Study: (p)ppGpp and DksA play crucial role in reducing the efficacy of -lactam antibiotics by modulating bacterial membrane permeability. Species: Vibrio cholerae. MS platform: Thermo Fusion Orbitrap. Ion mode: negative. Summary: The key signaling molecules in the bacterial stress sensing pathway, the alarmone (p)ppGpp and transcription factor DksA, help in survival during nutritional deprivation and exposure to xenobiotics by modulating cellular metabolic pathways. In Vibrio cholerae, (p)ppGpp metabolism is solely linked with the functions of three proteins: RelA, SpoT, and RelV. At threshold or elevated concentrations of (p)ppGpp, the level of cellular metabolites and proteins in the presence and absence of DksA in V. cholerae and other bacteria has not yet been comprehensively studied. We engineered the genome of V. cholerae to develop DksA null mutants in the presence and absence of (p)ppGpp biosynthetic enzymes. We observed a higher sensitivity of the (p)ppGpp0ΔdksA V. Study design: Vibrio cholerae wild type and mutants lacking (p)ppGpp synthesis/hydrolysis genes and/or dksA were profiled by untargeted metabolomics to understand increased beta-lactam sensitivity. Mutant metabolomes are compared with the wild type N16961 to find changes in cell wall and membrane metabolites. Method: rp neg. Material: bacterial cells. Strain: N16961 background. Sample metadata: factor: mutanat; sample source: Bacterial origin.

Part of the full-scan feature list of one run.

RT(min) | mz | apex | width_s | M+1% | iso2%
0.38 | 159.8867 | 2.7e4 | 19 | - | -
0.38 | 228.9603 | 2.3e4 | 27 | - | -
0.38 | 375.8436 | 1.8e4 | 18 | - | -
0.38 | 161.8850 | 8.5e3 | 12 | - | -
0.38 | 196.9219 | 7.9e3 | 21 | - | -
0.38 | 443.8311 | 6.7e3 | 25 | - | -
0.38 | 230.7664 | 5.6e3 | 12 | - | -
0.38 | 392.8340 | 4.7e3 | 16 | - | -
0.38 | 156.8948 | 4.0e3 | 16 | - | -
0.38 | 278.8533 | 3.7e3 | 9 | - | -
0.38 | 445.8315 | 3.1e3 | 9 | - | -
0.41 | 102.9334 | 1.7e4 | 21 | - | -
0.41 | 182.9193 | 1.4e4 | 18 | - | -
0.41 | 211.9145 | 1.4e4 | 21 | - | -
0.41 | 136.8617 | 1.0e4 | 21 | - | -
0.41 | 311.8520 | 8.0e3 | 18 | - | -
0.41 | 150.9343 | 7.2e3 | 21 | - | -
0.41 | 342.8550 | 6.1e3 | 14 | - | -
0.41 | 90.9333 | 5.7e3 | 21 | - | -
0.41 | 295.9055 | 5.4e3 | 11 | - | -
0.41 | 76.0119 | 5.2e3 | 21 | - | -
0.41 | 453.8210 | 4.9e3 | 7 | - | -
0.41 | 167.9245 | 3.8e3 | 18 | - | -
0.41 | 263.9556 | 3.8e3 | 19 | - | -
0.41 | 182.9546 | 3.5e3 | 11 | - | -
0.44 | 101.0242 | 3.4e4 | 14 | - | -
0.44 | 209.9191 | 2.7e4 | 23 | - | -
0.44 | 260.9165 | 2.6e4 | 19 | - | -
0.44 | 348.8594 | 2.1e4 | 16 | - | -
0.44 | 309.8565 | 2.0e4 | 14 | - | -
0.44 | 205.9358 | 1.7e4 | 14 | - | -
0.44 | 335.8911 | 1.5e4 | 12 | - | -
0.44 | 216.8804 | 1.3e4 | 9 | - | -
0.44 | 307.8906 | 1.2e4 | 11 | - | -
0.44 | 320.8644 | 1.2e4 | 18 | - | -
0.44 | 416.8469 | 9.7e3 | 19 | - | -
0.44 | 182.9000 | 9.7e3 | 14 | - | -
0.44 | 257.8567 | 9.5e3 | 12 | - | -
0.44 | 323.8727 | 8.3e3 | 14 | - | -
0.44 | 162.8933 | 7.7e3 | 23 | - | -
0.44 | 375.8781 | 6.8e3 | 18 | - | -
0.44 | 385.8337 | 5.6e3 | 18 | - | -
0.44 | 246.8644 | 5.4e3 | 11 | - | -
0.44 | 326.8469 | 5.4e3 | 9 | - | -
0.44 | 304.8696 | 5.3e3 | 9 | - | -
0.44 | 274.8590 | 5.2e3 | 12 | - | -
0.44 | 232.8587 | 5.2e3 | 9 | - | -
0.44 | 193.9323 | 5.1e3 | 16 | - | -
0.44 | 247.8925 | 4.8e3 | 9 | - | -
0.44 | 391.8872 | 4.5e3 | 11 | - | -
0.44 | 159.8937 | 3.9e3 | 12 | - | -
0.44 | 180.9820 | 3.8e3 | 12 | - | -
0.44 | 250.8876 | 3.7e3 | 11 | - | -
0.44 | 185.9474 | 2.9e3 | 12 | - | -
0.47 | 303.9137 | 3.4e4 | 18 | - | -
0.47 | 114.9339 | 3.0e4 | 14 | - | -
0.47 | 257.9138 | 2.6e4 | 12 | - | -
0.47 | 118.9267 | 1.8e4 | 14 | - | -
0.47 | 261.8511 | 1.4e4 | 11 | - | -
0.47 | 257.8193 | 1.3e4 | 9 | - | -
0.47 | 143.9353 | 1.3e4 | 12 | - | -
0.47 | 353.8962 | 1.2e4 | 12 | - | -
0.47 | 255.8222 | 1.2e4 | 9 | - | -
0.47 | 377.8438 | 1.0e4 | 12 | - | -
0.47 | 256.8933 | 8.1e3 | 14 | - | -
0.47 | 213.8831 | 7.9e3 | 23 | - | -
0.47 | 292.9090 | 7.3e3 | 9 | - | -
0.47 | 201.9061 | 7.0e3 | 11 | - | -
0.47 | 197.8079 | 6.8e3 | 7 | - | -
0.47 | 101.9407 | 6.3e3 | 21 | - | -
0.47 | 208.9317 | 6.2e3 | 16 | - | -
0.47 | 289.8856 | 5.2e3 | 12 | - | -
0.47 | 244.8847 | 4.3e3 | 11 | - | -
0.47 | 283.9134 | 4.2e3 | 9 | - | -
0.47 | 160.8926 | 3.9e3 | 19 | - | -
0.47 | 190.8884 | 3.6e3 | 14 | - | -
0.49 | 197.9024 | 3.2e4 | 11 | - | -
0.49 | 129.9362 | 3.1e4 | 7 | - | -
0.49 | 219.8455 | 2.4e4 | 7 | - | -
0.49 | 265.8511 | 2.3e4 | 9 | - | -
0.49 | 224.9214 | 1.9e4 | 12 | - | -
0.49 | 99.9256 | 1.9e4 | 12 | - | -
0.49 | 163.9413 | 1.9e4 | 14 | - | -
0.49 | 221.8425 | 1.8e4 | 7 | - | -
0.49 | 221.9469 | 1.5e4 | 14 | - | -
0.49 | 209.8339 | 1.0e4 | 5 | - | -
0.49 | 116.9207 | 1.0e4 | 7 | - | -
0.49 | 236.9266 | 9.4e3 | 16 | - | -
0.49 | 130.9440 | 7.5e3 | 9 | - | -
0.49 | 152.9253 | 6.9e3 | 12 | - | -
0.49 | 325.8625 | 6.8e3 | 11 | - | -
0.49 | 302.8989 | 5.1e3 | 11 | - | -
0.49 | 257.9549 | 5.0e3 | 25 | - | -
0.49 | 159.9468 | 4.2e3 | 16 | - | -
0.49 | 315.8335 | 4.0e3 | 9 | - | -
0.49 | 307.8960 | 3.5e3 | 7 | - | -
0.52 | 227.8944 | 3.4e4 | 9 | - | -
0.52 | 164.9272 | 3.3e4 | 5 | - | -
0.52 | 343.8937 | 2.5e4 | 5 | - | -
0.52 | 114.9886 | 2.4e4 | 5 | - | -
0.52 | 132.9233 | 1.5e4 | 11 | - | -
0.52 | 178.9490 | 1.3e4 | 9 | - | -
0.55 | 365.8865 | 3.2e4 | 5 | - | -
0.55 | 184.9159 | 3.0e4 | 5 | - | -
0.55 | 297.9007 | 1.2e4 | 9 | - | -
0.55 | 157.0118 | 1.2e4 | 9 | - | -
0.58 | 164.9475 | 3.4e4 | 5 | - | -
0.70 | 132.0301 | 3.0e4 | 5 | - | -
0.70 | 158.8466 | 2.9e4 | 14 | - | -
0.70 | 157.8628 | 2.7e4 | 21 | - | -
0.70 | 203.0865 | 1.2e4 | 18 | - | -
0.73 | 169.8336 | 1.0e4 | 18 | - | -
0.73 | 98.9737 | 9.5e3 | 11 | - | -
0.76 | 587.0303 | 3.1e4 | 7 | - | -
0.76 | 221.8345 | 2.9e4 | 7 | - | -
0.76 | 205.0830 | 2.8e4 | 7 | - | -
0.76 | 273.8741 | 2.3e4 | 7 | - | -
0.76 | 564.0645 | 2.3e4 | 5 | - | -
0.76 | 154.9187 | 2.2e4 | 16 | - | -
0.76 | 166.8367 | 1.5e4 | 11 | - | -
0.76 | 223.8316 | 1.4e4 | 11 | - | -
0.76 | 166.8349 | 1.3e4 | 12 | - | -
0.76 | 154.8984 | 1.2e4 | 16 | - | -
0.76 | 196.8948 | 1.0e4 | 18 | - | -
0.76 | 211.8742 | 1.0e4 | 12 | - | -
0.76 | 156.8955 | 8.9e3 | 12 | - | -
0.76 | 275.8712 | 6.3e3 | 12 | - | -
0.79 | 142.9750 | 2.9e4 | 25 | - | -
0.79 | 497.0448 | 2.5e4 | 7 | - | -
0.79 | 494.9996 | 2.1e4 | 9 | - | -
0.79 | 493.0016 | 1.9e4 | 11 | - | -
0.79 | 343.9952 | 1.2e4 | 9 | - | -
0.79 | 288.0840 | 6.4e3 | 9 | - | -
0.82 | 402.9951 | 2.5e4 | 19 | - | -
0.82 | 588.0756 | 2.2e4 | 11 | - | -
0.82 | 199.0013 | 2.1e4 | 7 | - | -
0.82 | 334.1259 | 1.9e4 | 7 | - | -
0.82 | 274.1048 | 1.8e4 | 9 | - | -
0.82 | 421.0058 | 1.7e4 | 5 | - | -
0.82 | 304.0612 | 1.6e4 | 7 | - | -
0.82 | 218.0671 | 1.5e4 | 7 | - | -
0.82 | 514.9105 | 1.5e4 | 9 | - | -
0.82 | 386.0166 | 1.5e4 | 7 | - | -
0.82 | 604.0714 | 1.5e4 | 18 | - | -
0.82 | 665.2153 | 1.4e4 | 9 | - | -
0.82 | 576.0754 | 1.3e4 | 7 | - | -
0.82 | 390.0324 | 1.3e4 | 9 | - | -
0.82 | 91.0139 | 9.5e3 | 14 | - | -
0.82 | 199.8735 | 9.1e3 | 9 | - | -
0.82 | 305.1187 | 8.2e3 | 7 | - | -
0.82 | 556.0493 | 5.7e3 | 14 | - | -
0.85 | 217.0831 | 3.3e4 | 7 | - | -
0.85 | 610.9764 | 2.9e4 | 11 | - | -
0.85 | 380.9875 | 2.7e4 | 9 | - | -
0.85 | 103.0035 | 1.9e4 | 7 | - | -
0.85 | 119.0348 | 1.9e4 | 12 | - | -
0.85 | 130.9441 | 1.7e4 | 5 | - | -
0.85 | 590.0798 | 1.4e4 | 9 | - | -
0.85 | 658.9864 | 1.3e4 | 11 | - | -
0.85 | 646.9530 | 1.2e4 | 11 | 65 | -
0.85 | 144.9673 | 1.1e4 | 9 | - | -
0.85 | 689.1240 | 1.0e4 | 7 | - | -
0.85 | 279.7672 | 9.9e3 | 12 | - | -
0.85 | 112.0402 | 8.7e3 | 12 | - | -
0.85 | 382.9846 | 8.7e3 | 9 | - | -
0.85 | 159.8600 | 8.1e3 | 21 | - | -
0.88 | 224.8270 | 3.3e4 | 23 | - | -
0.88 | 222.8299 | 3.1e4 | 25 | - | -
0.88 | 191.0198 | 2.9e4 | 14 | - | -
0.88 | 259.8763 | 2.4e4 | 9 | - | -
0.88 | 228.8461 | 2.1e4 | 9 | - | -
0.88 | 183.8483 | 1.4e4 | 7 | - | -
0.88 | 174.8871 | 1.2e4 | 19 | - | -
0.88 | 126.8809 | 1.2e4 | 12 | - | -
0.88 | 230.8432 | 1.2e4 | 9 | - | -
0.88 | 295.8529 | 1.1e4 | 7 | - | -
0.88 | 177.9129 | 1.1e4 | 19 | - | -
0.88 | 216.8219 | 1.0e4 | 7 | - | -
0.88 | 293.8561 | 1.0e4 | 7 | - | -
0.88 | 277.7702 | 9.3e3 | 12 | - | -
0.88 | 276.9885 | 8.3e3 | 18 | - | -
0.88 | 124.8910 | 7.7e3 | 32 | - | -
0.88 | 172.8712 | 7.5e3 | 14 | - | -
0.88 | 185.8454 | 6.6e3 | 14 | - | -
0.91 | 180.8996 | 3.3e4 | 25 | - | -
0.91 | 524.9395 | 2.6e4 | 23 | - | -
0.91 | 164.9272 | 2.5e4 | 25 | - | -
0.91 | 179.8419 | 2.4e4 | 23 | - | -
0.91 | 283.9028 | 2.4e4 | 25 | - | -
0.91 | 187.8736 | 2.4e4 | 19 | - | -
0.91 | 170.8708 | 2.2e4 | 19 | - | -
0.91 | 172.8679 | 1.9e4 | 16 | - | -
0.91 | 168.9489 | 1.6e4 | 19 | - | -
0.91 | 189.8707 | 1.6e4 | 19 | - | -
0.91 | 196.9439 | 1.5e4 | 21 | - | -
0.91 | 122.8940 | 1.5e4 | 25 | - | -
0.91 | 124.8944 | 1.4e4 | 25 | - | -
0.91 | 297.0706 | 1.2e4 | 18 | - | -
0.91 | 410.0274 | 1.1e4 | 7 | - | -
0.91 | 128.8813 | 9.9e3 | 12 | - | -
0.91 | 278.8286 | 9.8e3 | 18 | - | -
0.91 | 166.9243 | 8.2e3 | 21 | - | -
0.91 | 231.8539 | 7.9e3 | 16 | - | -
0.91 | 280.8255 | 7.0e3 | 16 | - | -
0.91 | 289.8905 | 6.9e3 | 16 | - | -
0.91 | 224.9107 | 6.2e3 | 7 | - | -
0.91 | 181.8389 | 6.2e3 | 21 | - | -
0.91 | 129.8671 | 5.9e3 | 19 | - | -
0.91 | 193.0354 | 5.7e3 | 28 | - | -
0.91 | 91.2348 | 5.5e3 | 23 | - | -
0.91 | 198.9410 | 5.3e3 | 23 | - | -
0.91 | 126.8898 | 5.0e3 | 16 | - | -
0.94 | 127.8701 | 2.9e4 | 25 | - | -
0.94 | 177.8448 | 2.6e4 | 23 | - | -
0.94 | 203.8444 | 2.5e4 | 25 | - | -
0.94 | 258.8191 | 1.9e4 | 21 | - | -
0.94 | 136.9097 | 1.8e4 | 23 | - | -
0.94 | 199.8995 | 1.8e4 | 21 | - | -
0.94 | 253.8269 | 1.7e4 | 25 | - | -
0.94 | 121.9439 | 1.7e4 | 32 | - | -
0.94 | 136.8942 | 1.6e4 | 16 | - | -
0.94 | 211.8309 | 1.5e4 | 23 | - | -
0.94 | 165.8439 | 1.5e4 | 25 | - | -
0.94 | 251.0774 | 1.3e4 | 7 | - | -
0.94 | 137.8989 | 1.2e4 | 34 | - | -
0.94 | 219.8627 | 1.2e4 | 25 | - | -
0.94 | 182.8967 | 1.1e4 | 21 | - | -
0.94 | 208.8372 | 1.0e4 | 19 | - | -
0.94 | 232.9394 | 9.2e3 | 11 | - | -
0.94 | 231.8634 | 9.0e3 | 14 | - | -
0.94 | 620.0540 | 7.5e3 | 51 | - | -
0.94 | 159.8544 | 7.3e3 | 11 | - | -
0.94 | 189.8614 | 7.3e3 | 16 | - | -
0.94 | 138.9067 | 6.0e3 | 18 | - | -
0.94 | 238.9318 | 5.4e3 | 14 | - | -
0.94 | 128.8779 | 5.3e3 | 14 | - | -
0.97 | 135.9019 | 3.5e4 | 66 | - | -
0.97 | 114.9339 | 2.5e4 | 87 | - | -
0.97 | 256.8221 | 1.5e4 | 27 | - | -
0.97 | 201.0017 | 1.5e4 | 11 | - | -
0.97 | 182.9000 | 1.4e4 | 18 | - | -
0.97 | 226.8241 | 1.2e4 | 21 | - | -
0.97 | 223.8997 | 1.1e4 | 19 | - | -
0.97 | 261.8134 | 9.9e3 | 27 | - | -
0.97 | 501.9121 | 9.7e3 | 25 | - | -
0.97 | 222.9837 | 8.8e3 | 9 | - | -
0.97 | 211.9180 | 6.4e3 | 19 | - | -
0.97 | 222.9103 | 6.4e3 | 7 | - | -
0.97 | 250.8877 | 4.7e3 | 12 | - | -
0.97 | 220.8452 | 4.2e3 | 18 | - | -
0.97 | 169.9073 | 3.3e3 | 9 | - | -
1.00 | 391.0163 | 2.9e4 | 11 | - | -
1.00 | 187.9418 | 2.3e4 | 78 | - | -
1.00 | 241.8921 | 1.7e4 | 25 | - | -
1.00 | 202.9729 | 1.4e4 | 11 | - | -
1.00 | 91.0141 | 1.3e4 | 16 | - | -
1.00 | 827.2684 | 9.6e3 | 18 | - | -
1.00 | 345.0106 | 8.7e3 | 9 | - | -
1.00 | 224.9549 | 6.7e3 | 9 | - | -
1.00 | 389.1317 | 6.5e3 | 14 | - | -
1.00 | 360.9710 | 5.2e3 | 69 | - | -
1.00 | 126.8914 | 5.1e3 | 14 | - | -
1.00 | 179.9027 | 4.7e3 | 18 | - | -
1.00 | 442.0173 | 4.5e3 | 11 | - | -
1.00 | 100.0038 | 4.0e3 | 19 | - | -
1.00 | 74.0245 | 3.9e3 | 12 | - | -
1.00 | 232.9445 | 3.6e3 | 14 | - | -
1.03 | 166.9961 | 2.1e4 | 14 | - | -
1.03 | 118.9267 | 1.7e4 | 87 | - | -
1.03 | 276.0920 | 1.2e4 | 16 | - | -
1.03 | 148.9496 | 7.9e3 | 37 | - | -
1.03 | 339.9924 | 6.5e3 | 27 | - | -
1.03 | 239.9876 | 5.9e3 | 12 | - | -
1.03 | 297.8273 | 4.5e3 | 18 | - | -
1.03 | 264.9638 | 3.6e3 | 9 | - | -
1.06 | 68.9956 | 3.4e4 | 7 | - | -
1.06 | 227.1038 | 3.4e4 | 9 | - | -
1.06 | 98.9557 | 2.3e4 | 85 | - | -
1.06 | 267.0964 | 1.9e4 | 9 | - | -
1.06 | 289.9369 | 1.0e4 | 14 | - | -
1.06 | 229.9918 | 6.9e3 | 9 | - | -
1.06 | 219.0511 | 6.9e3 | 11 | - | -
1.06 | 136.8627 | 6.2e3 | 9 | - | -
1.06 | 155.8740 | 6.0e3 | 16 | - | -
1.06 | 138.8914 | 5.7e3 | 21 | - | -
1.06 | 181.9472 | 5.6e3 | 21 | - | -
1.06 | 124.0402 | 4.9e3 | 9 | - | -
1.06 | 181.9174 | 4.5e3 | 14 | - | -
1.06 | 248.8873 | 4.3e3 | 12 | - | -
1.08 | 146.9232 | 3.5e4 | 14 | - | -
1.08 | 260.9943 | 1.7e4 | 7 | - | -
1.08 | 213.0017 | 1.2e4 | 12 | - | -
1.08 | 90.9953 | 1.1e4 | 25 | - | -
1.08 | 143.0348 | 1.0e4 | 25 | - | -
1.08 | 482.1023 | 9.8e3 | 7 | - | -
1.08 | 262.0020 | 7.7e3 | 7 | - | -
1.08 | 234.9838 | 6.5e3 | 11 | - | -
1.08 | 197.9632 | 5.8e3 | 12 | - | -
1.08 | 198.8852 | 4.4e3 | 16 | - | -
1.08 | 177.9569 | 4.3e3 | 19 | - | -
1.11 | 187.1088 | 3.2e4 | 11 | - | -
1.11 | 306.0499 | 1.5e4 | 19 | - | -
1.11 | 175.0248 | 1.1e4 | 12 | - | -
1.11 | 257.8567 | 5.8e3 | 23 | - | -
1.11 | 242.0784 | 5.0e3 | 9 | - | -
1.11 | 466.0147 | 5.0e3 | 12 | - | -
1.11 | 191.9312 | 4.1e3 | 7 | - | -
1.11 | 309.8797 | 4.1e3 | 23 | - | -
1.14 | 146.0821 | 2.7e4 | 9 | - | -
1.14 | 187.0724 | 2.1e4 | 9 | - | -
1.14 | 221.9469 | 2.0e4 | 55 | - | -
1.14 | 482.0310 | 1.8e4 | 14 | - | -
1.14 | 369.0218 | 1.2e4 | 11 | - | -
1.14 | 406.0118 | 1.1e4 | 12 | - | -
1.14 | 490.9786 | 9.0e3 | 14 | - | -
1.14 | 472.0021 | 6.9e3 | 12 | - | -
1.14 | 146.9611 | 6.9e3 | 18 | - | -
1.14 | 141.0556 | 4.7e3 | 11 | - | -
1.14 | 118.9323 | 4.2e3 | 11 | - | -
1.14 | 330.8994 | 3.1e3 | 14 | - | -
1.17 | 439.0965 | 3.3e4 | 18 | 18 | -
1.17 | 133.0154 | 3.2e4 | 5 | - | -
1.17 | 186.0188 | 3.2e4 | 5 | - | -
1.17 | 286.0172 | 2.7e4 | 7 | - | -
1.17 | 693.1192 | 2.5e4 | 9 | - | -
1.17 | 431.0336 | 2.1e4 | 16 | - | -
1.17 | 409.0516 | 2.1e4 | 16 | - | -
1.17 | 445.9817 | 2.0e4 | 16 | - | -
1.17 | 269.0757 | 1.9e4 | 12 | - | -
1.17 | 100.9335 | 1.9e4 | 87 | - | -
1.17 | 709.1142 | 1.8e4 | 7 | - | -
1.17 | 196.0476 | 1.7e4 | 7 | - | -
1.17 | 151.0390 | 1.4e4 | 7 | - | -
1.17 | 208.0008 | 1.3e4 | 7 | - | -
1.17 | 444.0236 | 1.3e4 | 16 | - | -
1.17 | 444.0330 | 1.3e4 | 16 | - | -
1.17 | 363.0480 | 1.3e4 | 7 | - | -
1.17 | 430.0383 | 1.2e4 | 12 | - | -
1.17 | 371.0919 | 1.1e4 | 14 | - | -
1.17 | 294.9647 | 9.8e3 | 7 | - | -
1.17 | 506.9735 | 8.5e3 | 25 | - | -
1.17 | 145.9416 | 8.3e3 | 51 | - | -
1.17 | 715.1015 | 7.8e3 | 11 | - | -
1.17 | 466.0053 | 7.2e3 | 16 | - | -
1.17 | 430.0175 | 6.5e3 | 11 | - | -
1.17 | 447.9814 | 6.0e3 | 9 | - | -
1.20 | 384.0328 | 3.5e4 | 9 | - | -
1.20 | 284.0625 | 1.2e4 | 7 | - | -
1.20 | 512.9606 | 1.1e4 | 16 | - | -
1.20 | 102.9486 | 8.7e3 | 73 | - | -
1.20 | 420.0097 | 6.5e3 | 21 | - | -
1.20 | 237.8882 | 4.8e3 | 27 | - | -
1.20 | 617.2261 | 3.4e3 | 27 | - | -
1.23 | 91.0114 | 1.0e4 | 28 | - | -
1.23 | 248.9220 | 7.7e3 | 133 | - | -
1.23 | 242.0283 | 6.1e3 | 14 | - | -
1.23 | 171.1026 | 4.4e3 | 16 | - | -
1.26 | 249.0552 | 2.6e4 | 12 | - | -
1.26 | 146.9829 | 2.4e4 | 9 | - | -
1.26 | 223.9181 | 1.7e4 | 7 | - | -
1.26 | 218.9824 | 1.5e4 | 7 | - | -
1.26 | 204.9935 | 1.5e4 | 7 | - | -
1.26 | 229.9525 | 1.2e4 | 7 | - | -
1.26 | 188.9492 | 1.2e4 | 7 | - | -
1.26 | 301.9345 | 9.6e3 | 11 | - | -
1.26 | 273.9007 | 9.5e3 | 7 | - | -
1.26 | 190.9496 | 9.3e3 | 7 | - | -
1.26 | 224.9993 | 8.9e3 | 7 | - | -
1.26 | 217.8834 | 7.9e3 | 7 | - | -
1.26 | 189.9570 | 7.7e3 | 7 | - | -
1.26 | 391.0543 | 7.5e3 | 12 | - | -
1.26 | 208.9737 | 6.9e3 | 7 | - | -
1.26 | 458.0697 | 6.6e3 | 7 | - | -
1.26 | 283.0550 | 6.4e3 | 11 | - | -
1.26 | 188.8614 | 5.8e3 | 25 | - | -
1.26 | 369.9218 | 5.7e3 | 11 | - | -
1.26 | 114.0195 | 5.5e3 | 21 | - | -
1.29 | 234.0621 | 2.4e4 | 16 | - | -
1.29 | 317.8305 | 1.1e4 | 76 | - | -
1.29 | 185.0567 | 6.7e3 | 23 | - | -
1.29 | 225.9152 | 6.0e3 | 7 | - | -
1.29 | 307.0749 | 5.4e3 | 11 | - | -
1.29 | 189.8615 | 3.3e3 | 25 | - | -
1.32 | 148.0436 | 1.4e4 | 7 | - | -
1.32 | 700.0781 | 1.1e4 | 21 | - | -
1.32 | 359.9962 | 6.7e3 | 11 | - | -
1.32 | 159.8599 | 4.5e3 | 7 | - | -
1.35 | 363.0350 | 2.4e4 | 12 | - | -
1.35 | 358.9882 | 1.4e4 | 12 | - | -
1.35 | 404.0442 | 1.4e4 | 12 | - | -
1.35 | 232.9319 | 1.2e4 | 76 | - | -
1.35 | 130.0508 | 1.2e4 | 88 | - | -
1.35 | 191.8550 | 1.1e4 | 32 | - | -
1.35 | 136.8629 | 8.4e3 | 19 | - | -
1.35 | 325.0889 | 7.5e3 | 9 | - | -
1.35 | 208.9318 | 6.7e3 | 80 | - | -
1.35 | 342.8251 | 6.2e3 | 50 | - | -
1.35 | 426.9755 | 5.1e3 | 11 | - | -
1.35 | 183.9131 | 3.6e3 | 44 | - | -
1.38 | 137.0355 | 3.0e4 | 14 | - | -
